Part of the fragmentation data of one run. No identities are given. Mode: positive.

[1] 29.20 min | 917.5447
m/z 517.2230; y 42 / m/z 535.2333; y 26 / m/z 551.2281; y 26 / m/z 552.2363; y 83 / m/z 579.2234; y 44 /
m/z 595.2547; y 26 / m/z 611.2493; y 19 / m/z 621.2339; y 58 / m/z 639.2446; y 100 / m/z 899.5309; y 21

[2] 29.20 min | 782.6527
m/z 86.0969; y 4 / m/z 146.9818; y 6 / m/z 179.9823; y 6 / m/z 184.0733; y 100 / m/z 185.0766; y 14 /
m/z 186.0775; y 4 / m/z 224.2373; y 7 / m/z 236.2372; y 49 / m/z 599.4943; y 3 / m/z 602.5875; y 7

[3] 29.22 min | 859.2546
m/z 184.0733; y 13 / m/z 304.3660; y 18 / m/z 535.2701; y 16 / m/z 537.2856; y 66 / m/z 552.2726; y 34 /
m/z 553.2808; y 27 / m/z 563.2654; y 43 / m/z 564.2682; y 16 / m/z 581.2756; y 100 / m/z 680.0862; y 12

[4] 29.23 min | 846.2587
m/z 59.0498; y 12 / m/z 117.0910; y 8 / m/z 184.0733; y 100 / m/z 185.0766; y 10 / m/z 239.0948; y 15 /
m/z 299.0615; y 21 / m/z 355.0698; y 29 / m/z 405.9143; y 8 / m/z 573.4866; y 12 / m/z 788.5162; y 18

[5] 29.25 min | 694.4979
m/z 107.9670; y 6 / m/z 304.3768; y 14 / m/z 311.2940; y 7 / m/z 339.3254; y 10 / m/z 344.1865; y 6 /
m/z 495.2655; y 82 / m/z 551.3280; y 100 / m/z 607.3910; y 66 / m/z 663.4534; y 20 / m/z 680.4181; y 20

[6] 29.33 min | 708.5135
m/z 405.6674; y 6 / m/z 405.6804; y 6 / m/z 431.3843; y 4 / m/z 439.2029; y 11 / m/z 495.2654; y 78 /
m/z 551.3281; y 100 / m/z 607.3907; y 58 / m/z 663.4534; y 16 / m/z 680.1780; y 6 / m/z 680.2110; y 6

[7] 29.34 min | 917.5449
m/z 517.2234; y 36 / m/z 535.2339; y 22 / m/z 551.2286; y 29 / m/z 552.2365; y 70 / m/z 579.2236; y 42 /
m/z 595.2547; y 27 / m/z 611.2498; y 18 / m/z 621.2340; y 64 / m/z 639.2444; y 100 / m/z 899.5315; y 25

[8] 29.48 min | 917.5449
m/z 517.2233; y 49 / m/z 535.2338; y 27 / m/z 551.2286; y 28 / m/z 552.2366; y 83 / m/z 579.2236; y 50 /
m/z 595.2549; y 26 / m/z 620.2263; y 17 / m/z 621.2341; y 62 / m/z 639.2446; y 100 / m/z 899.5318; y 21

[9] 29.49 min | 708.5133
m/z 355.7468; y 4 / m/z 405.6581; y 4 / m/z 405.6753; y 4 / m/z 405.6888; y 4 / m/z 439.2029; y 6 /
m/z 495.2656; y 74 / m/z 551.3285; y 100 / m/z 607.3910; y 79 / m/z 663.4539; y 23 / m/z 680.2444; y 5

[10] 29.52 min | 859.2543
m/z 184.0732; y 32 / m/z 407.7495; y 15 / m/z 509.2909; y 20 / m/z 535.2705; y 25 / m/z 537.2859; y 95 /
m/z 552.2735; y 36 / m/z 553.2806; y 33 / m/z 563.2654; y 55 / m/z 581.2756; y 100 / m/z 679.5294; y 27

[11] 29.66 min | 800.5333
m/z 59.0499; y 5 / m/z 86.0969; y 30 / m/z 95.0859; y 5 / m/z 146.9816; y 89 / m/z 184.0733; y 24 /
m/z 188.0082; y 9 / m/z 597.4880; y 22 / m/z 619.4692; y 100 / m/z 680.3887; y 6 / m/z 743.4614; y 18

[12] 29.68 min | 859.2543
m/z 184.0733; y 42 / m/z 216.8970; y 26 / m/z 216.9019; y 31 / m/z 216.9066; y 24 / m/z 509.2901; y 32 /
m/z 535.2700; y 25 / m/z 537.2855; y 81 / m/z 552.2727; y 40 / m/z 563.2659; y 46 / m/z 581.2758; y 100

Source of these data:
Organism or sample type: Euploea core
Instrument: Q Exactive
Study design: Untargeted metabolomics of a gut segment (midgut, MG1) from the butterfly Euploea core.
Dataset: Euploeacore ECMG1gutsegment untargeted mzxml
